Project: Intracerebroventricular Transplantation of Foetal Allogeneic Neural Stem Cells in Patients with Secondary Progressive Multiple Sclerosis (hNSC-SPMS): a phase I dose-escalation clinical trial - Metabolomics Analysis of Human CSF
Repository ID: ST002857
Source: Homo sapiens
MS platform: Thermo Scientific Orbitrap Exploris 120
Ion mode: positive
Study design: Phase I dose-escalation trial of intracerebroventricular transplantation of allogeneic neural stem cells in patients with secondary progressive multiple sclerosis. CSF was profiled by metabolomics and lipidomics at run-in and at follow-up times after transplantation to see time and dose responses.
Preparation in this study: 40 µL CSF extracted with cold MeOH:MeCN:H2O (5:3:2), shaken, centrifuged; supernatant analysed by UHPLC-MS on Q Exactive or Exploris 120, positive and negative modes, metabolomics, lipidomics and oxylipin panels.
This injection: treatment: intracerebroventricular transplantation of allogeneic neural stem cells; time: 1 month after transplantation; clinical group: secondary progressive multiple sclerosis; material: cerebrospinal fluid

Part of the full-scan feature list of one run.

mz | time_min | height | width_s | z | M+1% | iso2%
619.0987 | 3.40 | 2.6e5 | 2 | 1 | 49 | 29
806.1502 | 3.40 | 9.4e4 | 1 | 1 | 63 | -
805.1495 | 3.40 | 8.8e4 | 1 | - | - | -
723.1646 | 3.40 | 6.4e4 | 2 | - | - | -
806.2446 | 3.40 | 6.4e4 | 2 | - | - | -
807.2447 | 3.40 | 5.6e4 | 1 | 1 | 74 | -
799.1418 | 3.40 | 5.6e4 | 2 | 1 | 76 | 80
925.1742 | 3.40 | 5.3e4 | 3 | - | - | -
724.1647 | 3.40 | 5.1e4 | 2 | - | - | -
817.1938 | 3.40 | 3.6e5 | 6 | 1 | 70 | 57
555.1763 | 3.40 | 2.6e5 | 12 | - | - | -
614.1432 | 3.40 | 2.4e5 | 2 | 1 | 45 | 31
840.1577 | 3.40 | 1.1e5 | 1 | 1 | 75 | 75
627.2163 | 3.40 | 8.6e4 | 3 | - | - | -
701.1380 | 3.40 | 6.0e4 | 4 | 1 | 49 | -
878.2465 | 3.40 | 5.3e4 | 2 | - | - | -
103.9555 | 3.41 | 3.2e5 | 3 | - | - | -
556.1726 | 3.41 | 1.7e5 | 12 | 1 | 38 | -
216.9227 | 3.41 | 1.4e5 | 19 | - | - | -
105.9537 | 3.41 | 1.4e5 | 9 | - | - | -
626.2159 | 3.41 | 1.1e5 | 3 | - | - | -
383.3132 | 3.41 | 5.0e4 | 2 | - | - | -
880.2640 | 3.41 | 1.2e5 | 3 | 1 | 77 | 65
820.1921 | 3.41 | 1.1e5 | 5 | - | - | -
649.1247 | 3.41 | 9.4e4 | 4 | 1 | 53 | -
685.1873 | 3.42 | 6.5e4 | 2 | - | - | -
707.1695 | 3.42 | 8.5e5 | 2 | 1 | 58 | 37
702.2140 | 3.42 | 4.5e5 | 2 | 1 | 63 | 40
89.5068 | 3.42 | 1.8e5 | 16 | - | - | -
631.1720 | 3.42 | 5.3e4 | 2 | 1 | 45 | -
99.0555 | 3.42 | 4.7e5 | 2 | - | - | -
123.0792 | 3.42 | 1.8e5 | 2 | - | - | -
655.1332 | 3.42 | 5.2e4 | 5 | - | - | -
147.9774 | 3.43 | 6.2e4 | 17 | - | - | -
675.4236 | 3.43 | 8.2e5 | 3 | 1 | 38 | 10
83.0605 | 3.43 | 6.1e5 | 1 | - | - | -
124.0871 | 3.43 | 4.6e5 | 2 | - | - | -
670.4684 | 3.43 | 4.2e5 | 3 | 1 | 45 | 12
128.1183 | 3.43 | 2.8e5 | 1 | - | - | -
87.0918 | 3.43 | 2.5e5 | 1 | - | - | -
111.0919 | 3.43 | 1.9e5 | 1 | - | - | -
97.0762 | 3.43 | 1.8e5 | 2 | - | - | -
126.1027 | 3.43 | 1.8e5 | 1 | - | - | -
163.0978 | 3.43 | 1.5e5 | 2 | - | - | -
101.0711 | 3.43 | 1.3e5 | 1 | - | - | -
153.1135 | 3.43 | 1.2e5 | 3 | - | - | -
140.0819 | 3.43 | 1.1e5 | 2 | - | - | -
559.0956 | 3.43 | 1.1e5 | 2 | 1 | 39 | -
521.1183 | 3.43 | 8.6e4 | 2 | 1 | 33 | 24
554.1399 | 3.43 | 6.9e4 | 2 | - | - | -
113.1075 | 3.43 | 5.9e4 | 2 | - | - | -
691.3973 | 3.44 | 6.3e4 | 3 | 1 | 36 | -
100.1123 | 3.44 | 5.7e4 | 18 | - | - | -
107.0606 | 3.45 | 6.4e4 | 2 | - | - | -
745.1544 | 3.45 | 1.1e5 | 8 | 1 | 70 | -
835.1239 | 3.46 | 2.3e5 | 3 | 1 | 65 | 51
727.1436 | 3.46 | 9.4e4 | 3 | 1 | 72 | 43
769.1341 | 3.46 | 8.8e4 | 3 | 1 | 56 | -
859.1295 | 3.46 | 8.7e4 | 3 | 1 | 71 | 47
857.1061 | 3.46 | 6.3e4 | 2 | - | - | -
653.1249 | 3.46 | 5.1e4 | 4 | 1 | 54 | -
917.1533 | 3.46 | 7.3e5 | 3 | 1 | 80 | 64
877.1605 | 3.46 | 9.8e4 | 3 | 1 | 79 | 74
854.1741 | 3.46 | 7.6e4 | 3 | 1 | 79 | 44
940.2301 | 3.47 | 5.3e4 | 3 | 1 | 66 | 63
693.1174 | 3.47 | 2.0e5 | 3 | 1 | 54 | 40
103.9555 | 3.47 | 2.4e5 | 1 | - | - | -
688.1619 | 3.48 | 1.1e5 | 3 | 1 | 66 | -
83.0605 | 3.49 | 4.3e5 | 1 | - | - | -
124.0870 | 3.49 | 4.0e5 | 2 | - | - | -
87.0918 | 3.49 | 1.5e5 | 1 | - | - | -
799.1416 | 3.49 | 8.1e4 | 2 | - | - | -
776.2327 | 3.49 | 7.3e4 | 8 | - | - | -
163.0978 | 3.49 | 6.9e4 | 2 | - | - | -
153.1133 | 3.49 | 6.3e4 | 2 | - | - | -
805.1493 | 3.49 | 6.0e4 | 2 | 1 | 68 | 47
760.2015 | 3.49 | 5.2e4 | 6 | - | - | -
800.1426 | 3.49 | 6.8e4 | 2 | 1 | 72 | 44
777.2329 | 3.49 | 6.1e4 | 4 | - | - | -
806.2440 | 3.49 | 5.2e4 | 2 | 1 | 65 | -
83.0605 | 3.51 | 4.5e5 | 1 | - | - | -
87.0918 | 3.51 | 1.9e5 | 2 | - | - | -
694.1178 | 3.52 | 1.0e5 | 2 | - | - | -
671.1357 | 3.52 | 8.1e4 | 2 | 1 | 46 | 43
743.2604 | 3.52 | 3.0e5 | 4 | 1 | 68 | 39
889.2335 | 3.52 | 1.7e5 | 6 | - | - | -
738.3049 | 3.52 | 1.5e5 | 4 | 1 | 62 | 39
945.1999 | 3.52 | 1.3e5 | 9 | - | - | -
227.9548 | 3.52 | 1.3e5 | 20 | - | - | -
935.2210 | 3.52 | 1.2e5 | 8 | 1 | 43 | -
947.1990 | 3.52 | 1.1e5 | 9 | 1 | 61 | -
933.2231 | 3.53 | 8.4e5 | 8 | - | - | -
103.9555 | 3.53 | 2.8e5 | 4 | - | - | -
529.0848 | 3.53 | 1.4e5 | 3 | 1 | 36 | 30
524.1293 | 3.53 | 8.1e4 | 3 | 1 | 45 | 27
952.3038 | 3.53 | 6.7e4 | 6 | - | - | -
891.2325 | 3.54 | 1.1e5 | 8 | - | - | -
698.4997 | 3.54 | 9.8e4 | 4 | 1 | 37 | -
593.1579 | 3.55 | 2.9e5 | 2 | 1 | 49 | 28
124.0870 | 3.55 | 4.1e5 | 1 | - | - | -
934.2222 | 3.55 | 3.5e5 | 8 | - | - | -
83.0605 | 3.55 | 3.4e5 | 1 | - | - | -
767.1362 | 3.55 | 2.4e5 | 4 | 1 | 70 | 46
703.4550 | 3.55 | 1.9e5 | 4 | 1 | 42 | -
87.0918 | 3.55 | 1.5e5 | 1 | - | - | -
890.2340 | 3.55 | 1.4e5 | 7 | - | - | -
667.1770 | 3.55 | 1.2e5 | 5 | 1 | 50 | 41
429.0888 | 3.55 | 8.8e4 | 3 | - | - | -
892.2318 | 3.55 | 7.2e4 | 7 | - | - | -
431.0681 | 3.55 | 6.7e4 | 2 | - | - | -
780.1913 | 3.56 | 5.8e5 | 2 | 1 | 67 | 62
284.2948 | 3.56 | 5.0e5 | 2 | 1 | 18 | -
727.1434 | 3.56 | 6.7e4 | 2 | 1 | 66 | 32
950.2862 | 3.56 | 5.9e4 | 7 | 1 | 83 | -
686.2190 | 3.56 | 1.8e5 | 4 | 1 | 49 | 39
420.8850 | 3.56 | 8.1e4 | 13 | - | - | -
808.2239 | 3.56 | 6.1e4 | 1 | 1 | 53 | -
85.0762 | 3.57 | 6.8e5 | 3 | - | - | -
124.0870 | 3.57 | 4.0e5 | 2 | - | - | -
83.0605 | 3.57 | 3.1e5 | 2 | - | - | -
87.0918 | 3.57 | 2.1e5 | 1 | - | - | -
95.0605 | 3.57 | 5.6e4 | 3 | - | - | -
103.9555 | 3.57 | 2.8e5 | 4 | - | - | -
691.1745 | 3.57 | 9.7e4 | 5 | 1 | 64 | -
953.3050 | 3.57 | 5.8e4 | 7 | 1 | 96 | -
946.2006 | 3.58 | 1.0e5 | 8 | - | - | -
642.2109 | 3.58 | 5.6e4 | 3 | - | - | -
647.1663 | 3.59 | 8.3e4 | 2 | 1 | 43 | -
135.0030 | 3.59 | 1.4e5 | 17 | - | - | -
83.0605 | 3.60 | 3.7e5 | 1 | - | - | -
124.0870 | 3.60 | 3.6e5 | 1 | - | - | -
87.0918 | 3.60 | 2.4e5 | 1 | - | - | -
101.0711 | 3.60 | 1.3e5 | 1 | - | - | -
488.8727 | 3.60 | 5.2e4 | 12 | - | - | -
718.2092 | 3.61 | 5.7e5 | 2 | 1 | 61 | 40
103.9555 | 3.61 | 2.8e5 | 2 | - | - | -
352.8976 | 3.61 | 6.8e4 | 19 | - | - | -
498.9015 | 3.61 | 4.6e5 | 18 | 1 | 9 | -
294.9390 | 3.62 | 4.4e5 | 19 | - | - | -
472.9021 | 3.62 | 1.4e5 | 17 | - | - | -
536.1657 | 3.63 | 5.0e5 | 4 | 1 | 51 | -
610.1846 | 3.63 | 2.0e5 | 6 | 1 | 46 | 29
83.0605 | 3.63 | 3.0e5 | 1 | - | - | -
669.1564 | 3.64 | 4.7e5 | 2 | 1 | 56 | 43
541.1212 | 3.64 | 1.6e5 | 5 | 1 | 42 | 25
538.1625 | 3.64 | 1.3e5 | 4 | 1 | 39 | -
732.2242 | 3.64 | 5.3e4 | 2 | 1 | 73 | -
693.1172 | 3.65 | 2.2e5 | 2 | 1 | 52 | 41
688.1615 | 3.65 | 2.0e5 | 2 | 1 | 62 | 48
767.1367 | 3.65 | 1.3e5 | 3 | - | - | -
768.1363 | 3.65 | 1.2e5 | 3 | 1 | 53 | -
762.1810 | 3.65 | 3.0e5 | 3 | 1 | 73 | 48
332.2878 | 3.65 | 5.5e4 | 2 | - | - | -
141.9587 | 3.66 | 5.4e4 | 18 | - | - | -
87.0917 | 3.66 | 2.0e5 | 2 | - | - | -
329.1596 | 3.66 | 9.3e4 | 18 | - | - | -
179.0926 | 3.66 | 5.9e4 | 2 | - | - | -
110.5219 | 3.66 | 5.8e4 | 4 | - | - | -
127.0867 | 3.66 | 5.2e4 | 4 | - | - | -
85.0761 | 3.67 | 7.9e5 | 3 | - | - | -
83.0605 | 3.67 | 6.3e5 | 1 | - | - | -
82.0526 | 3.67 | 1.1e5 | 1 | - | - | -
165.1135 | 3.67 | 8.6e4 | 1 | - | - | -
88.0758 | 3.67 | 6.7e4 | 9 | - | - | -
310.3105 | 3.67 | 3.6e5 | 2 | 1 | 19 | -
745.1537 | 3.67 | 6.6e4 | 3 | - | - | -
229.1410 | 3.67 | 6.0e4 | 19 | - | - | -
382.0445 | 3.68 | 1.8e5 | 4 | - | - | -
780.1917 | 3.68 | 6.3e5 | 2 | - | - | -
806.1683 | 3.68 | 5.7e5 | 4 | - | - | -
807.2619 | 3.68 | 3.3e5 | 4 | 1 | 36 | -
726.1668 | 3.68 | 2.4e5 | 3 | - | - | -
359.0285 | 3.68 | 2.4e5 | 3 | - | - | -
357.0668 | 3.68 | 1.9e5 | 3 | - | - | -
789.1793 | 3.68 | 1.7e5 | 3 | - | - | -
728.1610 | 3.68 | 1.3e5 | 3 | - | - | -
808.1682 | 3.68 | 1.2e5 | 4 | - | - | -
299.0795 | 3.68 | 9.8e4 | 4 | - | - | -
250.0556 | 3.68 | 6.2e4 | 2 | - | - | -
341.0181 | 3.68 | 5.9e4 | 2 | - | - | -
299.0618 | 3.69 | 5.7e5 | 3 | - | - | -
503.1079 | 3.69 | 4.8e5 | 4 | - | - | -
373.0981 | 3.69 | 3.6e5 | 4 | 1 | 32 | -
447.1166 | 3.69 | 2.4e5 | 3 | - | - | -
766.1658 | 3.69 | 2.4e5 | 3 | - | - | -
765.1594 | 3.69 | 2.3e5 | 1 | - | - | -
356.0693 | 3.69 | 2.1e5 | 3 | - | - | -
415.0366 | 3.69 | 1.2e5 | 3 | - | - | -
431.0857 | 3.69 | 1.1e5 | 2 | - | - | -
537.1495 | 3.69 | 8.3e4 | 5 | - | - | -
535.1704 | 3.69 | 2.4e5 | 4 | - | - | -
768.1590 | 3.69 | 1.3e5 | 3 | - | - | -
268.9785 | 3.69 | 5.8e4 | 3 | - | - | -
223.0637 | 3.70 | 7.8e5 | 4 | - | - | -
297.0825 | 3.70 | 6.6e5 | 4 | - | - | -
917.1649 | 3.70 | 3.4e5 | 4 | 1 | 87 | 49
224.0633 | 3.70 | 1.9e5 | 2 | - | - | -
167.0554 | 3.70 | 1.7e5 | 2 | - | - | -
645.4546 | 3.70 | 1.6e5 | 2 | - | - | -
125.0710 | 3.70 | 1.5e5 | 2 | - | - | -
249.0584 | 3.70 | 1.4e5 | 3 | - | - | -
373.0805 | 3.70 | 8.6e4 | 4 | - | - | -
309.0250 | 3.70 | 6.0e4 | 5 | - | - | -
849.1758 | 3.70 | 5.3e5 | 3 | 1 | 55 | 42
521.1356 | 3.70 | 4.8e5 | 4 | 1 | 46 | 13
725.1633 | 3.70 | 4.6e5 | 2 | - | - | -
248.0589 | 3.70 | 4.3e5 | 4 | - | - | -
429.0889 | 3.70 | 3.8e5 | 3 | 1 | 33 | -
389.1118 | 3.70 | 3.7e5 | 4 | 1 | 34 | -
807.1652 | 3.70 | 3.1e5 | 3 | - | - | -
322.0777 | 3.70 | 2.7e5 | 3 | - | - | -
727.1623 | 3.70 | 1.8e5 | 3 | - | - | -
504.1076 | 3.70 | 1.8e5 | 3 | - | - | -
298.0820 | 3.70 | 1.7e5 | 3 | - | - | -
805.2444 | 3.70 | 1.6e5 | 4 | - | - | -
300.0611 | 3.70 | 1.3e5 | 4 | - | - | -
871.1586 | 3.70 | 1.3e5 | 4 | - | - | -
770.8509 | 3.70 | 1.2e5 | 9 | - | - | -
767.1365 | 3.70 | 7.4e4 | 2 | - | - | -
301.0585 | 3.70 | 6.3e4 | 2 | - | - | -
308.0256 | 3.70 | 2.9e5 | 3 | - | - | -
281.0513 | 3.70 | 1.7e5 | 4 | - | - | -
767.1622 | 3.70 | 1.5e5 | 4 | - | - | -
505.1049 | 3.70 | 1.5e5 | 1 | - | - | -
790.2467 | 3.70 | 1.3e5 | 4 | - | - | -
762.2112 | 3.70 | 9.1e4 | 2 | - | - | -
190.0715 | 3.70 | 7.7e4 | 2 | - | - | -
188.0922 | 3.70 | 7.0e4 | 3 | - | - | -
601.4290 | 3.71 | 4.0e5 | 2 | 1 | 24 | -
79.0291 | 3.71 | 1.3e5 | 2 | - | - | -
217.1046 | 3.71 | 1.1e5 | 23 | - | - | -
225.0605 | 3.71 | 9.4e4 | 2 | - | - | -
67.0416 | 3.71 | 8.1e4 | 6 | - | - | -
360.0280 | 3.71 | 7.3e4 | 4 | - | - | -
803.2482 | 3.71 | 4.7e5 | 4 | 1 | 43 | -
158.0964 | 3.71 | 1.3e5 | 23 | - | - | -
149.0449 | 3.71 | 8.6e4 | 4 | - | - | -
551.1652 | 3.71 | 7.9e4 | 1 | - | - | -
753.1372 | 3.71 | 6.7e4 | 2 | - | - | -
153.1386 | 3.72 | 9.2e4 | 4 | - | - | -
237.0803 | 3.72 | 5.2e4 | 1 | - | - | -
174.1277 | 3.72 | 1.6e5 | 25 | - | - | -
557.4027 | 3.73 | 6.0e5 | 2 | 1 | 29 | 5
103.9555 | 3.74 | 3.1e5 | 6 | - | - | -
552.4474 | 3.74 | 1.2e5 | 2 | - | - | -
779.1354 | 3.74 | 9.8e4 | 2 | - | - | -
80.0495 | 3.74 | 7.7e5 | 24 | - | - | -
777.1364 | 3.74 | 2.2e5 | 1 | - | - | -
732.2239 | 3.74 | 9.5e4 | 2 | 1 | 69 | 55
508.4211 | 3.74 | 7.2e4 | 2 | - | - | -
799.1186 | 3.74 | 5.9e4 | 1 | - | - | -
597.1167 | 3.74 | 5.8e4 | 1 | - | - | -
913.1973 | 3.74 | 5.6e4 | 2 | 1 | 67 | -
727.1445 | 3.74 | 5.2e4 | 2 | - | - | -
780.1921 | 3.74 | 7.6e5 | 2 | - | - | -
745.1542 | 3.74 | 1.2e5 | 2 | 1 | 75 | 52
731.1300 | 3.74 | 6.0e4 | 1 | - | - | -
110.5216 | 3.74 | 5.8e4 | 1 | - | - | -
513.3764 | 3.75 | 6.7e5 | 2 | 1 | 32 | 4
808.2240 | 3.75 | 6.7e4 | 2 | 1 | 72 | -
100.1123 | 3.75 | 6.4e4 | 3 | - | - | -
932.2032 | 3.75 | 9.6e4 | 3 | 1 | 91 | -
170.0964 | 3.76 | 9.5e4 | 25 | - | - | -
464.3945 | 3.76 | 6.6e4 | 1 | - | - | -
113.0711 | 3.76 | 5.8e5 | 2 | - | - | -
124.0870 | 3.76 | 4.0e5 | 3 | - | - | -
83.0605 | 3.76 | 3.1e5 | 1 | - | - | -
87.0918 | 3.76 | 2.6e5 | 1 | - | - | -
101.0712 | 3.76 | 1.6e5 | 2 | - | - | -
110.5218 | 3.76 | 9.5e4 | 1 | - | - | -
469.3501 | 3.77 | 5.7e5 | 2 | 1 | 23 | -
336.3262 | 3.77 | 2.1e5 | 3 | 1 | 21 | -
931.2018 | 3.77 | 1.1e5 | 4 | - | - | -
150.1277 | 3.77 | 1.0e5 | 7 | - | - | -
243.9416 | 3.77 | 8.4e4 | 1 | - | - | -
527.3922 | 3.77 | 6.1e4 | 2 | - | - | -
390.1111 | 3.77 | 5.2e4 | 2 | - | - | -
69.0446 | 3.77 | 3.0e5 | 4 | - | - | -
590.2672 | 3.77 | 2.3e5 | 2 | 1 | 42 | -
270.9777 | 3.77 | 1.9e5 | 3 | - | - | -
637.1459 | 3.77 | 1.5e5 | 2 | - | - | -
261.1309 | 3.77 | 1.3e5 | 15 | - | - | -
821.5890 | 3.77 | 1.3e5 | 2 | - | - | -
540.8897 | 3.78 | 7.2e5 | 2 | - | - | -
900.5710 | 3.78 | 2.1e5 | 2 | 1 | 53 | 25
795.2037 | 3.78 | 1.4e5 | 2 | - | - | -
820.5833 | 3.78 | 1.3e5 | 3 | - | - | -
383.2041 | 3.78 | 1.2e5 | 3 | - | - | -
474.9401 | 3.78 | 8.5e4 | 2 | - | - | -
875.5596 | 3.78 | 8.1e4 | 2 | - | - | -
291.1930 | 3.78 | 7.8e4 | 3 | - | - | -
307.1879 | 3.78 | 7.4e4 | 2 | - | - | -
365.1933 | 3.78 | 7.2e4 | 2 | - | - | -
127.0867 | 3.78 | 7.1e4 | 4 | - | - | -
819.5746 | 3.78 | 7.1e4 | 3 | 2 | 63 | -
822.0924 | 3.78 | 6.1e4 | 2 | - | - | -
335.2194 | 3.78 | 5.7e4 | 2 | - | - | -
876.5707 | 3.78 | 4.8e5 | 2 | 1 | 45 | -
707.1696 | 3.78 | 4.6e5 | 3 | 1 | 57 | 41
420.8851 | 3.78 | 3.8e5 | 2 | - | - | -
488.8727 | 3.78 | 3.1e5 | 2 | - | - | -
135.0029 | 3.78 | 2.6e5 | 3 | - | - | -
676.8646 | 3.78 | 2.4e5 | 2 | - | - | -
795.5746 | 3.78 | 2.3e5 | 3 | 2 | 103 | -
411.0939 | 3.78 | 1.8e5 | 3 | 1 | 32 | -
218.9197 | 3.78 | 1.7e5 | 2 | - | - | -
794.5682 | 3.78 | 1.7e5 | 2 | - | - | -
809.0847 | 3.78 | 1.6e5 | 2 | 1 | 54 | -
808.0771 | 3.78 | 1.6e5 | 2 | - | - | -
918.5424 | 3.78 | 1.4e5 | 2 | 1 | 68 | -
141.1023 | 3.78 | 1.3e5 | 4 | - | - | -
796.2049 | 3.78 | 1.1e5 | 2 | 1 | 59 | -
422.8822 | 3.78 | 1.1e5 | 1 | - | - | -
944.5578 | 3.78 | 1.1e5 | 2 | - | - | -
353.2664 | 3.78 | 1.0e5 | 2 | - | - | -
367.2456 | 3.78 | 9.0e4 | 3 | - | - | -
541.1214 | 3.78 | 8.8e4 | 2 | - | - | -
321.2401 | 3.78 | 7.6e4 | 2 | - | - | -
912.6853 | 3.78 | 7.6e4 | 1 | - | - | -
795.0687 | 3.78 | 7.2e4 | 2 | - | - | -
810.7023 | 3.78 | 7.2e4 | 1 | - | - | -
406.3381 | 3.78 | 7.1e4 | 2 | - | - | -
407.3460 | 3.78 | 6.9e4 | 3 | - | - | -
862.5547 | 3.78 | 6.6e4 | 2 | 1 | 75 | -
615.1402 | 3.78 | 6.4e4 | 3 | - | - | -
174.0292 | 3.78 | 6.1e4 | 2 | - | - | -
829.5680 | 3.78 | 5.5e4 | 2 | - | - | -
854.8261 | 3.78 | 5.1e4 | 1 | - | - | -
608.8773 | 3.79 | 6.6e5 | 2 | 1 | 12 | -
102.1279 | 3.79 | 6.5e5 | 4 | - | - | -
216.9227 | 3.79 | 5.9e5 | 1 | - | - | -
472.9022 | 3.79 | 5.6e5 | 2 | - | - | -
352.8976 | 3.79 | 2.6e5 | 2 | - | - | -
744.8524 | 3.79 | 2.5e5 | 2 | - | - | -
556.8601 | 3.79 | 2.3e5 | 2 | - | - | -
88.1122 | 3.79 | 1.9e5 | 3 | - | - | -
624.8478 | 3.79 | 1.8e5 | 1 | - | - | -
692.8349 | 3.79 | 1.7e5 | 2 | - | - | -
804.8448 | 3.79 | 1.6e5 | 1 | - | - | -
783.0693 | 3.79 | 1.6e5 | 2 | - | - | -
880.8270 | 3.79 | 1.5e5 | 2 | - | - | -
760.8224 | 3.79 | 1.3e5 | 1 | - | - | -
105.0425 | 3.79 | 1.1e5 | 2 | - | - | -
364.9306 | 3.79 | 1.0e5 | 2 | - | - | -
948.8147 | 3.79 | 1.0e5 | 1 | - | - | -
490.8696 | 3.79 | 9.6e4 | 1 | - | - | -
828.8106 | 3.79 | 9.4e4 | 1 | - | - | -
319.2244 | 3.79 | 9.0e4 | 3 | - | - | -
144.0656 | 3.79 | 8.6e4 | 2 | - | - | -
891.6984 | 3.79 | 6.9e4 | 1 | - | - | -
483.3659 | 3.79 | 6.5e4 | 2 | - | - | -
906.8262 | 3.79 | 6.8e5 | 1 | 1 | 14 | -
850.5551 | 3.79 | 5.3e5 | 2 | 1 | 49 | -
806.5676 | 3.79 | 5.1e5 | 2 | 1 | 71 | -
834.6008 | 3.79 | 3.7e5 | 4 | 1 | 59 | 19
872.8325 | 3.79 | 2.5e5 | 1 | - | - | -
693.1175 | 3.79 | 2.0e5 | 2 | 1 | 65 | -
940.8204 | 3.79 | 1.9e5 | 1 | - | - | -
974.8142 | 3.79 | 1.8e5 | 1 | - | - | -
816.5885 | 3.79 | 1.8e5 | 2 | - | - | -
84.0808 | 3.79 | 1.6e5 | 1 | - | - | -
780.5520 | 3.79 | 1.3e5 | 2 | 1 | 60 | -
736.8580 | 3.79 | 1.3e5 | 1 | - | - | -
821.0842 | 3.79 | 1.3e5 | 2 | - | - | -
481.8726 | 3.79 | 1.2e5 | 1 | - | - | -
833.6507 | 3.79 | 1.2e5 | 2 | - | - | -
84.0445 | 3.79 | 1.1e5 | 1 | - | - | -
668.1770 | 3.79 | 1.0e5 | 1 | - | - | -
766.5728 | 3.79 | 9.5e4 | 1 | - | - | -
825.8394 | 3.79 | 9.4e4 | 1 | - | - | -
703.2143 | 3.79 | 8.7e4 | 3 | - | - | -
873.3346 | 3.79 | 8.3e4 | 1 | - | - | -
818.6032 | 3.79 | 7.5e4 | 2 | - | - | -
773.5888 | 3.79 | 6.9e4 | 1 | - | - | -
521.1184 | 3.79 | 8.5e5 | 3 | 1 | 35 | 24
649.1246 | 3.79 | 5.8e5 | 1 | 1 | 42 | 41
559.0745 | 3.79 | 5.4e5 | 1 | 1 | 43 | 36
575.1058 | 3.79 | 1.9e5 | 1 | - | - | -
769.5937 | 3.79 | 1.3e5 | 2 | 1 | 54 | -
293.2087 | 3.79 | 1.2e5 | 3 | - | - | -
480.1573 | 3.79 | 1.1e5 | 3 | - | - | -
689.1612 | 3.79 | 1.0e5 | 1 | - | - | -
611.1978 | 3.79 | 1.0e5 | 2 | - | - | -
535.1706 | 3.79 | 9.7e4 | 2 | - | - | -
105.9536 | 3.80 | 5.2e5 | 1 | - | - | -
168.9195 | 3.80 | 4.6e5 | 2 | - | - | -
145.9796 | 3.80 | 4.3e5 | 2 | - | - | -
119.0277 | 3.80 | 3.2e5 | 6 | - | - | -
130.1591 | 3.80 | 2.1e5 | 6 | - | - | -
213.1418 | 3.80 | 2.0e5 | 1 | - | - | -
147.9774 | 3.80 | 1.8e5 | 1 | - | - | -
355.8764 | 3.80 | 8.5e5 | 1 | - | - | -
73.5318 | 3.80 | 8.2e5 | 1 | - | - | -
630.1926 | 3.80 | 4.1e5 | 12 | - | - | -
318.7922 | 3.80 | 4.0e5 | 1 | - | - | -
405.8243 | 3.80 | 3.5e5 | 2 | - | - | -
479.7232 | 3.80 | 2.9e5 | 2 | - | - | -
300.9206 | 3.80 | 2.8e5 | 4 | - | - | -
345.9307 | 3.80 | 2.6e5 | 2 | - | - | -
313.9288 | 3.80 | 2.4e5 | 5 | - | - | -
